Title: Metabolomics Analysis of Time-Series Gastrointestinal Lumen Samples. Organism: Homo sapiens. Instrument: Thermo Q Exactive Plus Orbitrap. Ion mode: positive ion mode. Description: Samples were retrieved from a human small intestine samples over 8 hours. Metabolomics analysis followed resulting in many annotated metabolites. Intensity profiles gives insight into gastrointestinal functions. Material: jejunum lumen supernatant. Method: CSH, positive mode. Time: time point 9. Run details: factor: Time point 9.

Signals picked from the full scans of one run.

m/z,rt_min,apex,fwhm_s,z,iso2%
278.8945,11.76,1.1e5,12,-,-
257.1693,11.76,1.1e5,7,-,-
158.0200,11.77,1.3e5,4,-,-
342.8700,11.77,1.2e5,3,-,-
344.8675,11.77,1.3e5,2,-,-
122.0969,11.77,1.1e5,6,-,-
218.9207,11.78,2.6e5,279,-,-
172.1339,11.78,1.4e5,5,-,-
214.0714,11.79,3.1e5,18,-,-
397.3805,11.79,3.1e5,7,1,-
211.1945,11.79,2.7e5,4,-,-
214.1130,11.79,2.4e5,3,-,-
158.0351,11.79,2.1e5,8,-,-
399.3960,11.79,2.0e5,5,-,-
121.0288,11.79,1.4e5,3,-,-
384.3686,11.79,1.4e5,5,-,-
268.2281,11.79,1.4e5,7,-,-
254.2489,11.79,1.3e5,2,-,-
214.0748,11.80,5.9e5,35,-,-
232.1151,11.80,1.2e5,5,-,-
210.0591,11.80,2.0e5,5,-,-
796.7851,11.80,1.8e5,5,-,-
1440.3329,11.80,1.6e5,5,-,-
217.1958,11.81,3.2e5,4,-,-
313.2902,11.81,2.8e5,5,-,-
780.7622,11.82,5.4e5,5,1,-
203.1802,11.82,4.7e5,5,-,-
189.1645,11.82,4.6e5,4,-,-
142.0043,11.82,4.3e5,8,-,-
285.2588,11.82,3.4e5,3,-,-
724.3441,11.82,2.9e5,3,-,-
386.3802,11.82,2.8e5,5,-,-
145.1017,11.82,2.5e5,5,-,-
159.1175,11.82,2.3e5,4,-,-
271.2431,11.82,2.1e5,3,-,-
131.0860,11.82,1.4e5,3,-,-
299.2744,11.82,1.2e5,3,-,-
181.4222,11.83,6.4e5,4,-,-
447.3486,11.83,5.8e5,56,-,-
229.1961,11.83,5.3e5,4,-,-
751.7119,11.83,5.0e5,4,-,-
259.2430,11.83,4.7e5,4,-,-
304.1809,11.83,4.6e5,2,-,-
215.1802,11.83,4.6e5,4,-,-
181.4273,11.83,4.2e5,4,-,-
233.2274,11.83,4.0e5,4,-,-
133.1017,11.83,4.0e5,4,-,-
725.6273,11.83,3.9e5,4,-,-
273.2589,11.83,3.5e5,4,-,-
245.2274,11.83,3.2e5,4,-,-
737.6985,11.83,3.2e5,3,-,-
205.1960,11.83,2.9e5,4,-,-
738.7103,11.83,2.8e5,2,-,-
201.1644,11.83,2.7e5,3,-,-
750.7146,11.83,2.5e5,3,-,-
725.0699,11.83,1.8e5,3,-,-
187.1488,11.83,1.1e5,4,-,-
372.3207,11.83,1.1e5,6,-,-
159.2604,11.83,6.3e5,4,-,-
287.2745,11.83,5.8e5,4,1,-
247.2431,11.83,4.1e5,4,-,-
236.1686,11.83,3.9e5,5,-,-
159.1532,11.83,3.8e5,3,-,-
159.0416,11.83,3.3e5,4,-,-
358.0851,11.83,3.0e5,4,-,-
357.8346,11.83,2.9e5,4,2,-
140.9979,11.83,1.5e5,11,-,-
261.2588,11.83,1.5e5,3,-,-
159.7000,11.83,1.2e5,3,-,-
219.2116,11.84,4.6e5,5,-,-
216.0800,11.84,1.4e5,4,-,-
371.3174,11.85,4.4e5,9,-,-
708.6763,11.85,3.7e5,5,-,-
214.1150,11.85,2.5e5,3,-,-
162.1365,11.85,2.0e5,4,-,-
384.3685,11.87,2.0e5,3,-,-
912.8578,11.87,3.7e5,3,1,-
214.1095,11.87,2.8e5,4,-,-
214.0680,11.87,2.6e5,2,-,-
197.1682,11.87,1.1e5,14,-,-
130.1618,11.88,2.1e5,2,-,-
288.9232,11.89,2.5e5,7,-,-
391.2562,11.89,1.8e5,6,-,-
177.0223,11.89,1.3e5,4,-,-
156.1390,11.89,1.2e5,5,-,-
419.3174,11.89,1.5e5,4,-,-
416.3755,11.89,1.3e5,2,-,-
199.1814,11.89,1.2e5,6,-,-
462.8750,11.89,1.1e5,11,-,-
498.9031,11.90,2.3e5,11,-,-
196.1599,11.90,1.9e5,4,-,-
458.4224,11.90,1.6e5,4,-,-
214.0313,11.91,7.0e5,3,-,-
608.8792,11.91,3.5e5,16,-,-
218.0853,11.91,2.1e5,7,-,-
466.3816,11.91,1.4e5,10,-,-
412.8551,11.92,1.5e5,2,-,-
424.8983,11.92,1.1e5,4,-,-
198.1776,11.92,3.0e5,19,-,-
438.3501,11.93,2.6e5,18,-,-
490.8715,11.93,1.5e5,4,-,-
743.6705,11.93,1.4e5,2,-,-
549.4730,11.93,1.1e5,27,-,-
159.0272,11.94,1.3e5,7,-,-
258.1507,11.94,1.2e5,5,-,-
744.8540,11.94,1.2e5,5,-,-
732.6729,11.94,1.2e5,3,-,-
676.8665,11.95,1.8e5,7,-,-
732.7987,11.95,1.0e5,2,-,-
356.9108,11.95,1.4e5,4,-,-
196.1206,11.95,1.2e5,8,-,-
468.8166,11.95,1.1e5,5,-,-
566.8907,11.95,1.1e5,9,-,-
229.1099,11.95,1.0e5,6,-,-
341.3176,11.96,1.7e5,4,-,-
415.2741,11.97,2.5e5,17,-,-
302.1417,11.97,1.1e5,11,-,-
217.0980,11.97,1.0e5,3,-,-
214.0679,11.98,2.0e5,5,-,-
600.8480,11.98,1.4e5,5,-,-
530.8625,11.99,2.3e5,25,-,-
447.9054,11.99,1.1e5,3,-,-
614.8211,11.99,1.1e5,8,-,-
320.2574,12.00,4.4e5,22,-,-
429.2418,12.00,3.8e5,13,-,-
343.3333,12.00,2.2e5,10,-,-
692.8373,12.00,2.1e5,11,-,-
750.5603,12.00,1.2e5,6,-,-
803.5461,12.00,1.2e5,7,-,-
764.5764,12.00,1.1e5,4,-,-
173.0792,12.00,1.1e5,3,-,-
183.1946,12.00,1.1e5,5,-,-
304.2622,12.01,1.9e5,5,-,-
352.2473,12.01,1.5e5,5,-,-
217.1057,12.01,1.4e5,3,-,-
284.9945,12.01,1.1e5,7,-,-
130.1618,12.01,2.8e5,5,-,-
391.3158,12.01,1.5e5,7,-,-
214.9581,12.02,2.2e5,4,-,-
258.1283,12.02,1.3e5,13,-,-
449.1554,12.02,1.1e5,1,-,-
223.2174,12.02,1.0e5,17,-,-
752.7312,12.04,3.0e5,2,-,-
757.6861,12.04,1.9e5,2,-,-
164.1370,12.04,1.1e5,8,-,-
372.3209,12.04,1.2e5,2,-,-
232.1150,12.04,1.1e5,14,-,-
225.1969,12.05,2.8e5,47,-,-
214.1129,12.05,2.0e5,9,-,-
214.0646,12.05,1.7e5,5,-,-
128.9539,12.06,1.1e5,8,-,-
198.1968,12.07,1.5e5,3,-,-
520.4382,12.07,1.3e5,11,-,-
312.2547,12.08,1.7e5,4,-,-
359.3284,12.08,1.3e5,5,-,-
140.9978,12.08,1.0e5,9,-,-
760.8282,12.09,3.0e5,3,-,-
366.3745,12.09,2.1e5,25,-,-
481.4003,12.09,1.8e5,2,-,-
481.2555,12.09,1.4e5,2,-,-
501.4102,12.09,1.3e5,3,-,-
336.2522,12.10,3.0e5,16,-,-
436.3275,12.10,2.8e5,48,-,-
451.3630,12.10,1.4e5,4,-,-
334.2366,12.10,1.3e5,4,-,-
590.8185,12.10,1.1e5,11,-,-
187.0582,12.10,2.2e5,24,-,-
214.1062,12.11,6.3e5,58,-,-
180.1027,12.12,1.6e5,4,-,-
1196.1314,12.12,1.3e5,2,-,-
425.4483,12.12,1.2e5,6,-,-
199.1825,12.13,1.2e5,17,-,-
236.1685,12.13,1.3e5,6,-,-
314.2701,12.13,1.1e5,14,-,-
422.3282,12.14,1.5e5,5,-,-
252.2332,12.14,1.5e5,3,-,-
188.0545,12.15,4.9e5,47,-,-
624.8502,12.15,1.2e5,5,-,-
214.0680,12.16,2.0e5,6,-,-
268.2281,12.16,1.8e5,14,-,-
284.9945,12.16,1.2e5,7,-,-
400.8291,12.16,1.2e5,8,-,-
536.8044,12.16,1.0e5,9,-,-
214.1444,12.17,6.4e5,4,-,-
217.0985,12.17,1.3e5,4,-,-
228.2335,12.18,1.3e5,20,-,-
140.9979,12.18,1.2e5,5,-,-
191.0713,12.18,1.1e5,7,-,-
391.3158,12.19,1.9e5,7,-,-
130.1867,12.19,1.1e5,7,-,-
215.0361,12.19,1.1e5,32,-,-
212.0753,12.20,4.5e5,54,-,-
548.4695,12.20,2.7e5,40,-,-
534.4539,12.21,3.8e5,30,-,-
167.0347,12.21,2.2e5,13,-,-
278.2491,12.21,1.9e5,10,-,-
123.0993,12.21,1.6e5,41,-,-
472.4377,12.21,1.5e5,5,-,-
402.8259,12.21,1.3e5,4,-,-
450.3594,12.22,4.3e5,47,-,-
401.3752,12.22,2.6e5,11,-,-
506.4221,12.22,1.8e5,2,-,-
159.0273,12.22,1.7e5,45,-,-
468.8168,12.22,1.3e5,5,-,-
282.2229,12.22,1.3e5,10,-,-
372.3210,12.22,1.2e5,8,-,-
140.9978,12.22,1.2e5,2,-,-
214.1130,12.22,2.5e5,8,-,-
160.0151,12.22,2.2e5,5,-,-
310.2390,12.22,1.9e5,14,-,-
142.1596,12.22,1.3e5,15,-,-
232.1149,12.23,1.1e5,28,-,-
259.1484,12.25,3.6e5,47,-,-
297.2632,12.25,3.0e5,36,-,-
196.1811,12.25,1.6e5,23,-,-
241.2230,12.25,2.6e5,35,-,-
284.2960,12.25,1.2e5,8,-,-
140.9977,12.25,1.2e5,2,-,-
294.2441,12.26,3.4e5,43,1,-
186.2225,12.26,2.6e5,48,-,-
214.0646,12.26,2.0e5,9,-,-
158.0352,12.26,1.7e5,36,-,-
279.2332,12.26,1.3e5,6,-,-
419.3173,12.26,1.2e5,9,-,-
130.1326,12.26,1.2e5,10,-,-
415.3912,12.27,1.7e5,5,-,-
285.2912,12.27,1.3e5,11,-,-
362.0187,12.27,1.2e5,7,-,-
342.3123,12.27,1.2e5,8,-,-
214.0366,12.28,5.9e5,5,-,-
140.9979,12.28,1.3e5,4,-,-
301.1956,12.28,6.1e5,48,1,-
142.0043,12.28,5.0e5,19,-,-
256.0472,12.28,2.0e5,4,-,-
394.2949,12.28,1.5e5,5,-,-
399.3598,12.29,1.9e5,3,-,-
130.1537,12.29,1.4e5,5,-,-
379.9181,12.29,1.1e5,18,-,-
130.1622,12.30,3.2e5,4,-,-
371.3646,12.30,1.4e5,5,-,-
198.9575,12.30,1.4e5,6,-,-
209.0816,12.30,1.3e5,5,-,-
187.1269,12.30,1.1e5,23,-,-
214.0748,12.31,6.9e5,43,-,-
214.1096,12.31,4.3e5,12,-,-
160.0150,12.31,1.9e5,5,-,-
130.1654,12.31,1.6e5,3,-,-
397.3803,12.31,5.5e5,38,-,-
144.1752,12.31,3.7e5,49,-,-
160.0317,12.31,1.2e5,2,-,-
388.3434,12.31,1.0e5,19,-,-
214.1447,12.32,6.1e5,4,-,-
172.2067,12.32,4.3e5,49,-,-
354.3131,12.32,1.3e5,5,-,-
166.1596,12.32,1.2e5,14,-,-
241.1744,12.33,5.7e5,55,-,-
315.2113,12.33,5.5e5,43,-,-
142.0042,12.33,3.6e5,2,-,-
257.1692,12.33,1.4e5,4,-,-
274.8824,12.33,1.2e5,5,-,-
298.2752,12.34,3.3e5,49,-,-
210.0591,12.34,2.2e5,4,-,-
172.1339,12.34,1.8e5,14,-,-
372.0481,12.34,1.7e5,4,-,-
214.1174,12.34,1.6e5,8,-,-
588.8212,12.34,1.5e5,5,-,-
122.0969,12.34,1.4e5,6,-,-
142.1232,12.34,1.1e5,8,-,-
283.2837,12.34,3.7e5,35,-,-
367.3372,12.34,2.6e5,2,-,-
344.8672,12.34,1.7e5,6,-,-
443.4224,12.34,1.4e5,7,-,-
413.3751,12.34,1.3e5,6,-,-
515.4260,12.35,1.4e5,2,-,-
195.1865,12.36,3.4e5,38,-,-
281.2682,12.37,3.1e5,41,-,-
220.0518,12.37,1.8e5,4,-,-
287.1800,12.37,1.4e5,5,-,-
140.9979,12.37,1.3e5,5,-,-
209.2021,12.37,3.1e5,26,-,-
254.2489,12.37,2.0e5,14,-,-
256.2645,12.37,1.4e5,3,-,-
170.0277,12.37,1.1e5,9,-,-
240.2290,12.37,1.1e5,15,-,-
1072.0206,12.38,1.8e5,2,-,-
170.1181,12.38,1.7e5,2,-,-
764.5779,12.38,1.7e5,3,-,-
142.0044,12.39,4.5e5,19,-,-
1101.0723,12.39,3.2e5,2,1,-
386.3838,12.39,1.7e5,10,-,-
297.2914,12.40,3.6e5,42,-,-
213.2281,12.40,2.3e5,5,-,-
151.0971,12.41,1.7e5,3,-,-
487.3949,12.41,1.2e5,11,-,-
448.3522,12.41,1.8e5,8,-,-
157.9915,12.41,1.1e5,10,-,-
356.3173,12.42,1.2e5,3,-,-
227.2074,12.43,4.0e5,37,-,-
198.1776,12.43,2.9e5,22,-,-
181.1705,12.43,2.2e5,26,-,-
339.3465,12.43,2.2e5,41,-,-
588.8213,12.43,1.4e5,3,-,-
141.1392,12.43,1.3e5,6,-,-
342.3128,12.43,1.1e5,2,-,-
239.2256,12.44,7.0e5,37,-,-
410.8577,12.44,3.2e5,47,-,-
213.1918,12.44,2.0e5,18,-,-
342.8701,12.44,1.9e5,14,-,-
121.0289,12.44,1.4e5,4,-,-
501.4105,12.44,1.4e5,5,-,-
130.1538,12.44,1.4e5,5,-,-
233.1229,12.44,1.3e5,4,-,-
201.0590,12.44,1.2e5,2,-,-
140.9977,12.44,1.2e5,5,-,-
200.0746,12.45,4.3e5,110,-,-
399.3962,12.45,3.5e5,42,1,-
472.4380,12.45,1.3e5,6,-,-
470.8138,12.45,1.3e5,4,-,-
385.3806,12.46,5.1e5,42,-,-
1391.3131,12.46,3.6e5,2,1,62
214.0680,12.46,2.3e5,9,-,-
391.2561,12.46,2.1e5,38,-,-
384.3682,12.46,2.0e5,24,-,-
1373.2112,12.46,2.0e5,3,1,69
206.8947,12.46,1.9e5,2,-,-
415.3910,12.46,1.6e5,8,-,-
538.8016,12.46,1.2e5,4,-,-
284.2787,12.46,1.2e5,5,-,-
279.1601,12.46,6.3e5,55,1,-
291.2442,12.46,2.5e5,33,-,-
1388.2316,12.46,1.7e5,2,-,-
263.2382,12.46,1.5e5,3,-,-
131.1567,12.46,1.3e5,6,-,-
1387.2276,12.46,1.2e5,3,-,-
214.9573,12.48,2.2e5,7,-,-
302.1989,12.48,1.2e5,4,-,-
214.1130,12.49,2.5e5,8,-,-
213.2289,12.49,2.1e5,5,-,-
214.0635,12.49,1.7e5,2,-,-
666.8376,12.50,1.2e5,12,-,-
304.0604,12.50,1.2e5,37,-,-
183.1946,12.50,1.2e5,13,-,-
316.2148,12.50,1.6e5,5,-,-
292.2277,12.50,1.5e5,4,-,-
1459.3711,12.50,1.5e5,2,1,-
198.9575,12.50,1.5e5,5,-,-
160.0318,12.50,1.4e5,2,-,-
341.3179,12.50,1.2e5,9,-,-
764.5765,12.51,1.4e5,3,-,-
750.5613,12.51,1.4e5,3,-,-
130.1538,12.52,1.4e5,3,-,-
538.8014,12.52,1.1e5,3,-,-
223.2175,12.53,1.3e5,6,-,-
238.0686,12.53,1.1e5,9,-,-
312.2547,12.53,1.7e5,10,-,-
590.8188,12.54,1.3e5,7,-,-
229.1098,12.55,2.2e5,9,-,-
152.1440,12.55,1.5e5,3,-,-
600.8476,12.55,1.5e5,10,-,-
478.9284,12.55,1.2e5,2,-,-
402.8260,12.55,1.2e5,14,-,-
274.8821,12.55,1.1e5,4,-,-
284.9113,12.56,2.0e5,17,-,-
480.8426,12.56,1.7e5,10,-,-
252.0468,12.56,1.3e5,8,-,-
141.1392,12.56,1.3e5,5,-,-
284.9945,12.56,1.2e5,15,-,-
478.8455,12.56,2.8e5,21,-,-
412.8549,12.56,2.2e5,16,-,-
614.8207,12.56,1.8e5,5,-,-
140.9979,12.56,1.2e5,15,-,-
398.3837,12.57,1.8e5,2,-,-
481.4002,12.57,1.8e5,6,-,-
478.4309,12.57,1.5e5,5,-,-
466.3816,12.57,1.3e5,4,-,-
242.1774,12.57,1.3e5,3,-,-
283.2755,12.58,4.9e5,52,-,-
196.1808,12.58,1.6e5,3,-,-
188.1288,12.58,1.2e5,5,-,-
682.8083,12.59,2.3e5,6,-,-
210.0591,12.59,1.9e5,7,-,-
177.0221,12.59,1.4e5,3,-,-
495.4152,12.59,1.4e5,2,-,-
694.8340,12.59,1.3e5,2,-,-
684.8054,12.59,1.2e5,5,-,-
469.3304,12.59,1.2e5,5,-,-
218.9207,12.59,3.7e5,48,-,-
336.2522,12.59,2.9e5,16,-,-
415.2741,12.59,2.6e5,12,-,-
546.8330,12.59,2.4e5,11,-,-
218.0852,12.59,2.3e5,13,-,-
490.8715,12.59,2.0e5,10,-,-
750.7958,12.59,2.0e5,6,-,-
329.1057,12.59,1.7e5,3,-,-
535.4572,12.59,1.7e5,5,-,-
304.2622,12.59,1.6e5,7,-,-
598.8505,12.60,3.2e5,21,-,-
530.8626,12.60,2.3e5,17,-,-
214.0680,12.60,2.0e5,8,-,-
458.4219,12.60,1.7e5,5,-,-
